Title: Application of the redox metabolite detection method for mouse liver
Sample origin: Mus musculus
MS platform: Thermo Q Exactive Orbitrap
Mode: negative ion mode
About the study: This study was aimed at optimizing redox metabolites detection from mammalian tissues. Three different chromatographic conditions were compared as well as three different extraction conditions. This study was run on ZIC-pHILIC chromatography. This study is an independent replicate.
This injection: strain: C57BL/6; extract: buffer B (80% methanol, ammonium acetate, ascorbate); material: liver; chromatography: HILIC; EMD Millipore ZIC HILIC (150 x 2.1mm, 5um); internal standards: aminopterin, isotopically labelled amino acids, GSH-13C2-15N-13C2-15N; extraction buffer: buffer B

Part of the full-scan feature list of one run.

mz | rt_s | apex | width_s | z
311.891 | 1162 | 8.1e4 | 43 | -
388.865 | 1162 | 3.2e4 | 3 | -
105.936 | 1162 | 2.4e4 | 32 | -
266.929 | 1163 | 7.1e4 | 54 | -
488.829 | 1163 | 3.0e4 | 11 | -
371.871 | 1163 | 2.4e4 | 8 | -
606.780 | 1165 | 3.3e4 | 36 | -
340.910 | 1165 | 2.9e4 | 32 | -
406.882 | 1165 | 2.8e4 | 12 | -
338.885 | 1165 | 2.7e4 | 15 | -
182.010 | 1165 | 2.3e4 | 41 | -
86.025 | 1165 | 2.2e4 | 48 | -
500.815 | 1166 | 4.7e4 | 41 | -
303.903 | 1166 | 2.8e4 | 8 | -
389.871 | 1166 | 2.7e4 | 12 | -
418.867 | 1168 | 2.6e4 | 32 | -
221.182 | 1168 | 2.2e4 | 8 | -
175.025 | 1169 | 6.9e4 | 6 | -
124.007 | 1169 | 6.2e4 | 11 | -
412.886 | 1169 | 5.0e4 | 34 | -
93.019 | 1169 | 3.0e4 | 18 | -
291.895 | 1170 | 1.1e5 | 40 | -
397.860 | 1171 | 1.0e5 | 36 | -
306.922 | 1171 | 7.3e4 | 47 | -
434.844 | 1171 | 7.0e4 | 34 | -
356.885 | 1171 | 4.4e4 | 24 | -
384.876 | 1171 | 2.9e4 | 9 | -
346.915 | 1171 | 2.2e4 | 27 | -
578.816 | 1171 | 2.2e4 | 8 | -
462.849 | 1172 | 2.5e4 | 8 | -
540.806 | 1172 | 2.4e4 | 18 | -
159.066 | 1172 | 2.2e4 | 50 | -
344.878 | 1174 | 1.1e5 | 40 | -
417.856 | 1174 | 8.9e4 | 32 | -
372.894 | 1174 | 6.3e4 | 42 | -
503.824 | 1174 | 5.0e4 | 27 | -
303.903 | 1174 | 3.4e4 | 12 | -
348.888 | 1174 | 2.9e4 | 15 | -
507.836 | 1174 | 2.6e4 | 20 | -
295.907 | 1174 | 2.3e4 | 24 | -
924.678 | 1174 | 2.2e4 | 18 | -
394.965 | 1175 | 1.8e5 | 3 | 1
159.103 | 1175 | 2.2e4 | 32 | -
409.868 | 1177 | 3.5e4 | 18 | -
386.881 | 1178 | 4.2e4 | 33 | -
403.875 | 1178 | 3.1e4 | 32 | -
364.874 | 1178 | 1.1e5 | 39 | -
735.752 | 1178 | 4.9e4 | 23 | -
246.942 | 1178 | 3.7e4 | 21 | -
768.740 | 1178 | 3.0e4 | 11 | -
613.300 | 1178 | 2.7e4 | 5 | -
391.867 | 1178 | 2.6e4 | 6 | -
821.720 | 1178 | 2.4e4 | 9 | -
478.858 | 1179 | 5.7e4 | 35 | -
613.802 | 1179 | 4.1e4 | 23 | -
401.370 | 1180 | 5.9e4 | 22 | -
348.388 | 1180 | 4.7e4 | 24 | -
336.889 | 1180 | 4.0e4 | 12 | -
484.851 | 1180 | 2.5e4 | 27 | -
686.281 | 1180 | 2.2e4 | 18 | -
450.842 | 1181 | 7.1e4 | 36 | -
523.820 | 1181 | 6.1e4 | 32 | -
682.771 | 1181 | 4.6e4 | 21 | -
335.900 | 1181 | 3.7e4 | 34 | -
715.756 | 1181 | 3.2e4 | 21 | -
199.098 | 1181 | 2.5e4 | 62 | -
480.853 | 1181 | 2.4e4 | 19 | -
651.794 | 1181 | 2.3e4 | 14 | -
221.182 | 1181 | 2.2e4 | 6 | -
368.384 | 1182 | 4.6e4 | 21 | -
559.816 | 1183 | 1.2e5 | 20 | -
771.748 | 1183 | 6.0e4 | 27 | -
844.728 | 1183 | 5.6e4 | 18 | -
526.828 | 1183 | 2.8e4 | 15 | -
632.795 | 1184 | 1.4e5 | 24 | 1
685.779 | 1184 | 1.0e5 | 18 | 1
791.745 | 1184 | 6.1e4 | 23 | -
652.792 | 1184 | 5.8e4 | 29 | -
629.787 | 1184 | 5.1e4 | 18 | -
96.988 | 1184 | 4.9e4 | 41 | -
908.710 | 1184 | 4.0e4 | 14 | -
169.087 | 1184 | 3.7e4 | 44 | -
438.865 | 1184 | 3.2e4 | 12 | -
518.850 | 1184 | 2.7e4 | 34 | -
515.831 | 1184 | 2.6e4 | 9 | -
456.857 | 1184 | 2.5e4 | 19 | -
230.936 | 1184 | 2.5e4 | 15 | -
314.900 | 1184 | 2.2e4 | 9 | -
336.900 | 1184 | 2.2e4 | 20 | -
665.781 | 1185 | 1.1e5 | 22 | 1
930.694 | 1186 | 1.5e5 | 27 | 1
738.761 | 1186 | 8.3e4 | 23 | -
453.850 | 1186 | 5.9e4 | 19 | -
96.978 | 1186 | 5.9e4 | 56 | -
200.958 | 1186 | 5.8e4 | 75 | -
758.759 | 1186 | 4.8e4 | 24 | -
439.863 | 1186 | 4.7e4 | 21 | -
897.709 | 1186 | 4.4e4 | 20 | -
877.712 | 1186 | 4.3e4 | 17 | -
788.736 | 1186 | 3.7e4 | 14 | -
116.080 | 1186 | 3.2e4 | 50 | -
333.899 | 1186 | 3.0e4 | 11 | -
894.701 | 1186 | 2.6e4 | 14 | -
568.814 | 1187 | 2.7e4 | 6 | -
718.765 | 1187 | 1.9e5 | 26 | -
166.958 | 1187 | 1.0e5 | 39 | -
556.807 | 1187 | 5.6e4 | 23 | -
576.803 | 1187 | 4.3e4 | 34 | -
470.838 | 1187 | 3.8e4 | 14 | -
229.935 | 1187 | 2.8e4 | 44 | -
101.981 | 1187 | 2.8e4 | 57 | -
950.692 | 1187 | 2.5e4 | 11 | -
394.966 | 1189 | 1.7e5 | 9 | -
80.012 | 1189 | 4.7e4 | 38 | -
441.864 | 1189 | 3.0e4 | 33 | -
495.835 | 1189 | 2.9e4 | 7 | -
825.732 | 1189 | 2.7e4 | 24 | -
166.041 | 1189 | 2.5e4 | 6 | -
383.873 | 1189 | 2.2e4 | 3 | -
662.773 | 1190 | 4.4e4 | 23 | -
144.976 | 1190 | 1.3e5 | 47 | -
609.791 | 1190 | 5.2e4 | 4 | -
134.986 | 1190 | 5.1e4 | 94 | -
272.922 | 1190 | 3.3e4 | 17 | -
693.766 | 1190 | 3.1e4 | 12 | -
93.019 | 1190 | 2.8e4 | 6 | -
864.723 | 1190 | 2.7e4 | 27 | -
726.751 | 1192 | 3.7e4 | 9 | -
579.812 | 1192 | 3.2e4 | 24 | -
746.748 | 1192 | 3.1e4 | 12 | -
395.969 | 1192 | 2.9e4 | 12 | -
141.019 | 1192 | 2.2e4 | 32 | -
620.786 | 1193 | 4.6e4 | 8 | -
640.782 | 1193 | 3.4e4 | 9 | -
350.893 | 1193 | 2.8e4 | 9 | -
458.829 | 1195 | 2.8e4 | 11 | -
673.770 | 1196 | 2.7e4 | 11 | -
375.869 | 1196 | 7.3e4 | 9 | -
840.706 | 1196 | 6.0e4 | 11 | -
946.671 | 1196 | 3.6e4 | 15 | -
648.769 | 1196 | 2.7e4 | 9 | 1
425.843 | 1196 | 2.6e4 | 12 | -
378.876 | 1196 | 2.5e4 | 2 | -
531.806 | 1196 | 2.4e4 | 8 | -
567.802 | 1198 | 2.2e4 | 14 | -
408.855 | 1198 | 1.2e5 | 12 | -
355.873 | 1198 | 9.0e4 | 10 | -
562.800 | 1198 | 6.4e4 | 10 | -
734.738 | 1198 | 5.6e4 | 12 | -
405.847 | 1198 | 3.0e4 | 6 | -
668.765 | 1198 | 2.4e4 | 9 | 1
584.790 | 1198 | 2.4e4 | 6 | -
628.773 | 1199 | 8.7e4 | 12 | -
372.861 | 1199 | 3.4e4 | 8 | -
352.866 | 1199 | 2.8e4 | 4 | -
413.834 | 1199 | 2.5e4 | 8 | -
656.755 | 1199 | 2.5e4 | 4 | -
564.794 | 1199 | 2.3e4 | 14 | -
138.942 | 1201 | 1.3e5 | 8 | -
456.835 | 1201 | 1.3e5 | 11 | -
522.806 | 1201 | 9.4e4 | 12 | -
363.860 | 1201 | 4.1e4 | 8 | -
344.853 | 1201 | 2.8e4 | 11 | -
383.856 | 1201 | 2.7e4 | 5 | -
856.679 | 1201 | 2.4e4 | 8 | -
652.734 | 1201 | 2.3e4 | 6 | -
494.832 | 1201 | 2.3e4 | 8 | -
298.047 | 1201 | 2.3e4 | 3 | -
611.761 | 1201 | 2.2e4 | 3 | 1
644.746 | 1202 | 5.5e4 | 8 | -
578.774 | 1202 | 3.5e4 | 8 | -
410.825 | 1202 | 2.2e4 | 12 | -
538.780 | 1202 | 7.5e4 | 8 | -
424.829 | 1202 | 5.4e4 | 6 | 1
750.715 | 1202 | 4.0e4 | 8 | -
766.687 | 1202 | 2.7e4 | 6 | -
328.888 | 1202 | 2.5e4 | 10 | -
93.019 | 1202 | 2.3e4 | 8 | -
371.847 | 1202 | 2.3e4 | 6 | -
472.809 | 1204 | 8.4e4 | 8 | -
246.904 | 1204 | 3.5e4 | 9 | -
432.816 | 1204 | 1.7e5 | 9 | 1
394.966 | 1204 | 1.7e5 | 3 | 1
135.030 | 1204 | 1.7e5 | 65 | -
178.934 | 1204 | 7.3e4 | 17 | -
660.720 | 1204 | 3.7e4 | 6 | -
328.850 | 1204 | 3.4e4 | 11 | -
594.747 | 1204 | 2.9e4 | 8 | -
322.896 | 1204 | 2.5e4 | 9 | -
368.842 | 1204 | 2.4e4 | 8 | -
388.868 | 1204 | 2.4e4 | 10 | -
366.845 | 1205 | 1.6e5 | 9 | -
448.790 | 1205 | 1.4e5 | 8 | 1
554.756 | 1205 | 5.7e4 | 8 | -
222.924 | 1205 | 4.1e4 | 14 | -
676.696 | 1205 | 2.9e4 | 8 | -
282.903 | 1205 | 2.9e4 | 12 | -
108.046 | 1205 | 2.2e4 | 23 | -
488.783 | 1207 | 7.8e4 | 8 | -
626.697 | 1207 | 2.4e4 | 6 | -
610.723 | 1207 | 2.3e4 | 9 | -
262.878 | 1207 | 5.4e4 | 9 | -
206.911 | 1207 | 4.7e4 | 15 | -
238.889 | 1207 | 4.3e4 | 9 | -
466.762 | 1207 | 3.4e4 | 11 | -
692.670 | 1207 | 2.9e4 | 6 | -
216.931 | 1207 | 2.6e4 | 17 | -
570.729 | 1208 | 4.8e4 | 8 | -
382.819 | 1208 | 1.6e5 | 10 | -
384.816 | 1208 | 3.4e4 | 9 | -
426.799 | 1208 | 2.4e4 | 12 | -
344.824 | 1210 | 4.9e4 | 12 | -
506.754 | 1210 | 2.3e4 | 8 | -
464.764 | 1210 | 1.2e5 | 11 | -
504.757 | 1210 | 5.5e4 | 10 | -
586.703 | 1210 | 5.3e4 | 9 | -
522.728 | 1210 | 2.9e4 | 9 | -
398.793 | 1211 | 1.5e5 | 17 | -
520.730 | 1211 | 6.1e4 | 9 | -
482.736 | 1211 | 3.7e4 | 21 | -
298.877 | 1211 | 3.7e4 | 15 | -
642.671 | 1211 | 2.7e4 | 11 | -
724.618 | 1211 | 2.5e4 | 12 | -
536.704 | 1213 | 5.6e4 | 23 | -
145.124 | 1213 | 2.4e4 | 50 | -
211.134 | 1213 | 2.3e4 | 14 | -
660.642 | 1213 | 2.2e4 | 11 | -
480.738 | 1214 | 1.1e5 | 24 | -
602.677 | 1214 | 6.8e4 | 11 | -
400.791 | 1214 | 4.9e4 | 12 | -
320.844 | 1214 | 4.7e4 | 38 | -
183.103 | 1214 | 2.3e4 | 15 | -
157.051 | 1214 | 2.2e4 | 15 | -
620.651 | 1216 | 3.0e4 | 21 | -
538.702 | 1216 | 2.7e4 | 17 | -
166.041 | 1216 | 2.4e4 | 35 | -
376.811 | 1216 | 2.3e4 | 30 | -
618.653 | 1217 | 5.4e4 | 46 | -
278.852 | 1218 | 9.2e4 | 51 | -
416.764 | 1218 | 6.2e4 | 48 | -
221.182 | 1218 | 2.2e4 | 24 | -
458.757 | 1219 | 3.3e4 | 38 | -
111.045 | 1219 | 2.9e4 | 24 | -
194.908 | 1219 | 2.3e4 | 8 | -
878.506 | 1219 | 2.3e4 | 11 | -
740.592 | 1219 | 2.3e4 | 17 | -
580.696 | 1221 | 3.0e4 | 27 | -
718.608 | 1221 | 2.7e4 | 20 | -
169.098 | 1224 | 2.7e4 | 38 | -
116.955 | 1224 | 2.7e4 | 6 | -
856.522 | 1224 | 2.5e4 | 17 | -
199.098 | 1224 | 2.3e4 | 33 | -
86.025 | 1224 | 2.2e4 | 36 | -
496.712 | 1225 | 1.4e5 | 44 | -
596.670 | 1225 | 6.0e4 | 40 | -
298.862 | 1227 | 3.1e4 | 16 | -
93.019 | 1227 | 2.4e4 | 6 | -
896.478 | 1227 | 2.3e4 | 9 | -
175.025 | 1228 | 6.6e4 | 6 | -
197.003 | 1228 | 4.8e4 | 6 | -
872.497 | 1228 | 2.9e4 | 36 | -
116.964 | 1228 | 2.8e4 | 12 | -
306.985 | 1228 | 2.7e4 | 3 | -
364.991 | 1228 | 2.2e4 | 5 | -
438.773 | 1230 | 3.4e4 | 26 | -
598.667 | 1230 | 3.2e4 | 37 | -
162.948 | 1231 | 1.1e5 | 39 | -
634.626 | 1231 | 8.3e4 | 37 | 1
498.710 | 1231 | 6.9e4 | 42 | -
338.816 | 1231 | 6.3e4 | 35 | -
552.677 | 1231 | 6.0e4 | 41 | -
772.541 | 1231 | 4.0e4 | 32 | -
476.728 | 1231 | 3.7e4 | 6 | -
736.581 | 1231 | 3.1e4 | 30 | -
240.857 | 1231 | 3.0e4 | 20 | -
142.051 | 1231 | 2.8e4 | 95 | -
750.558 | 1231 | 2.8e4 | 18 | -
141.974 | 1231 | 2.3e4 | 27 | -
254.872 | 1233 | 5.2e4 | 36 | -
116.929 | 1233 | 3.6e4 | 6 | -
874.495 | 1233 | 2.8e4 | 26 | -
612.645 | 1234 | 7.7e4 | 27 | -
636.624 | 1234 | 4.6e4 | 34 | -
432.921 | 1234 | 4.3e4 | 7 | -
134.970 | 1234 | 3.9e4 | 39 | -
116.964 | 1234 | 3.4e4 | 20 | -
150.960 | 1234 | 2.8e4 | 36 | -
712.601 | 1234 | 2.5e4 | 26 | -
238.865 | 1234 | 2.4e4 | 20 | -
294.826 | 1235 | 1.3e5 | 36 | -
514.684 | 1236 | 9.1e4 | 30 | -
888.470 | 1236 | 3.0e4 | 11 | -
260.906 | 1236 | 2.7e4 | 32 | -
774.539 | 1236 | 2.6e4 | 29 | -
237.865 | 1237 | 3.4e4 | 38 | -
554.677 | 1237 | 4.3e4 | 32 | -
392.786 | 1237 | 3.3e4 | 29 | -
161.953 | 1237 | 3.3e4 | 35 | -
910.453 | 1237 | 3.3e4 | 21 | -
218.914 | 1237 | 3.1e4 | 33 | -
570.651 | 1237 | 2.9e4 | 28 | -
93.019 | 1237 | 2.4e4 | 8 | -
378.770 | 1237 | 2.2e4 | 17 | -
216.916 | 1239 | 1.7e5 | 39 | -
474.731 | 1239 | 7.2e4 | 31 | -
650.600 | 1239 | 6.3e4 | 29 | -
96.977 | 1239 | 5.4e4 | 15 | -
116.955 | 1239 | 3.5e4 | 15 | -
734.583 | 1239 | 3.4e4 | 36 | -
788.515 | 1239 | 3.3e4 | 12 | -
894.479 | 1239 | 2.9e4 | 27 | -
568.653 | 1240 | 4.6e4 | 30 | -
512.686 | 1240 | 1.8e5 | 32 | 1
430.740 | 1240 | 1.8e5 | 34 | -
436.774 | 1240 | 9.1e4 | 34 | -
74.968 | 1240 | 9.0e4 | 45 | -
432.738 | 1240 | 7.6e4 | 31 | -
156.914 | 1240 | 6.4e4 | 35 | -
314.851 | 1240 | 5.0e4 | 44 | -
396.797 | 1240 | 2.8e4 | 15 | -
790.512 | 1240 | 2.5e4 | 14 | -
752.557 | 1240 | 2.4e4 | 18 | -
652.598 | 1242 | 5.7e4 | 17 | -
394.966 | 1243 | 1.0e5 | 4 | -
172.926 | 1243 | 1.0e5 | 38 | -
200.904 | 1243 | 6.2e4 | 35 | -
116.955 | 1243 | 3.6e4 | 9 | -
156.940 | 1243 | 3.2e4 | 9 | -
97.984 | 1243 | 3.1e4 | 38 | -
912.451 | 1243 | 2.6e4 | 14 | -
221.155 | 1243 | 2.4e4 | 5 | -
154.087 | 1243 | 2.3e4 | 12 | -
614.642 | 1245 | 4.4e4 | 27 | 1
756.567 | 1245 | 3.1e4 | 45 | -
536.730 | 1246 | 2.3e4 | 24 | -
718.608 | 1246 | 2.3e4 | 21 | -
199.098 | 1248 | 2.4e4 | 8 | -
221.182 | 1248 | 2.3e4 | 5 | -
